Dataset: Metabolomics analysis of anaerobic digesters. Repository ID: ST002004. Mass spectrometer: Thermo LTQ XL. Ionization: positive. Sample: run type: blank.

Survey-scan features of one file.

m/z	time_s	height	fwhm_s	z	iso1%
164.130	895	9.1e3	10	-	-
218.996	897	4.4e4	34	-	-
192.052	897	1.8e4	36	-	-
80.993	897	1.4e4	28	-	-
200.036	897	1.2e4	15	-	-
267.172	897	1.0e4	17	-	-
124.095	897	1.0e4	7	-	-
414.933	897	9.3e3	6	-	-
109.076	897	9.2e3	13	-	-
455.979	897	7.2e3	8	-	-
223.010	898	1.5e4	52	-	-
473.990	898	1.4e4	7	-	-
162.989	898	1.3e4	41	-	-
117.113	898	1.2e4	42	-	-
355.945	898	1.1e4	26	-	-
102.033	899	1.5e4	34	-	-
200.005	899	1.1e4	11	-	-
193.143	899	1.0e4	12	-	-
79.991	899	9.8e3	9	-	-
130.059	899	9.4e3	12	-	-
237.969	899	8.7e3	8	-	-
321.131	899	8.0e3	12	-	-
268.103	899	1.6e4	36	-	-
227.001	899	8.5e3	8	-	-
200.945	899	7.6e3	9	-	-
240.015	899	5.5e3	9	-	-
217.049	900	5.6e4	75	-	-
114.091	901	1.8e4	48	-	-
166.116	901	1.1e4	9	-	-
139.991	902	1.4e4	25	-	-
118.086	902	1.1e4	9	-	-
164.127	902	1.0e4	13	-	-
512.929	902	8.8e3	4	-	-
143.994	903	1.6e4	6	-	-
222.026	903	1.4e4	39	-	-
258.971	903	1.1e4	4	-	-
140.005	903	1.0e4	8	-	-
296.927	903	8.6e3	7	-	-
98.975	904	4.3e4	10	-	-
287.116	905	8.4e4	13	-	-
307.488	905	3.7e4	7	-	-
197.955	905	2.1e4	32	-	-
199.005	905	1.0e4	5	-	-
256.957	905	8.6e3	5	-	-
200.006	905	6.5e3	8	-	-
182.031	906	3.1e4	47	-	-
256.948	906	1.4e4	16	-	-
320.523	906	1.2e4	28	-	-
290.512	906	1.2e4	14	-	-
200.014	907	2.2e4	30	-	-
502.372	907	1.1e4	7	-	-
98.000	907	9.6e3	15	-	-
198.477	907	8.1e3	9	-	-
286.483	907	1.2e4	11	-	-
164.124	908	1.1e4	7	-	-
98.975	909	4.1e4	4	-	-
150.094	909	1.7e4	8	-	-
278.955	909	1.4e4	18	-	-
164.096	909	7.5e3	11	-	-
480.279	909	7.4e3	5	-	-
107.055	909	5.8e3	7	-	-
101.071	910	5.5e4	197	-	-
81.520	910	2.4e4	18	-	-
255.989	910	2.4e4	12	-	-
213.934	910	1.7e4	20	-	-
259.060	910	1.3e4	9	-	-
261.047	910	1.3e4	30	-	-
98.965	910	1.0e4	12	-	-
228.001	910	9.9e3	5	-	-
232.929	910	8.0e3	6	-	-
77.004	910	6.5e3	29	-	-
158.012	911	3.4e5	16	-	-
200.041	911	1.6e4	9	-	-
391.284	911	1.3e4	21	-	-
185.021	911	1.2e4	27	-	-
302.305	911	8.9e3	9	-	-
219.006	911	7.6e3	11	-	-
221.022	911	7.4e3	9	-	-
200.019	912	4.0e4	12	-	-
124.087	912	1.5e4	5	-	-
199.982	912	1.3e4	24	-	-
386.483	912	1.0e4	6	-	-
200.063	912	9.0e3	22	-	-
200.032	913	2.0e4	20	-	-
193.143	913	1.4e4	24	-	-
260.957	913	1.0e4	15	-	-
355.944	913	8.2e3	8	-	-
164.106	914	7.3e4	9	-	-
294.929	914	3.4e4	107	-	-
168.122	914	1.0e4	26	-	-
512.930	914	8.5e3	14	-	-
243.287	914	8.1e3	19	-	-
166.966	914	7.3e3	8	-	-
305.087	915	9.8e3	11	-	-
82.970	915	7.3e3	8	-	-
164.140	915	1.6e4	27	-	-
278.054	915	9.1e3	4	-	-
98.975	916	2.7e4	6	-	-
112.895	916	2.0e4	9	-	-
323.954	916	1.2e4	12	-	-
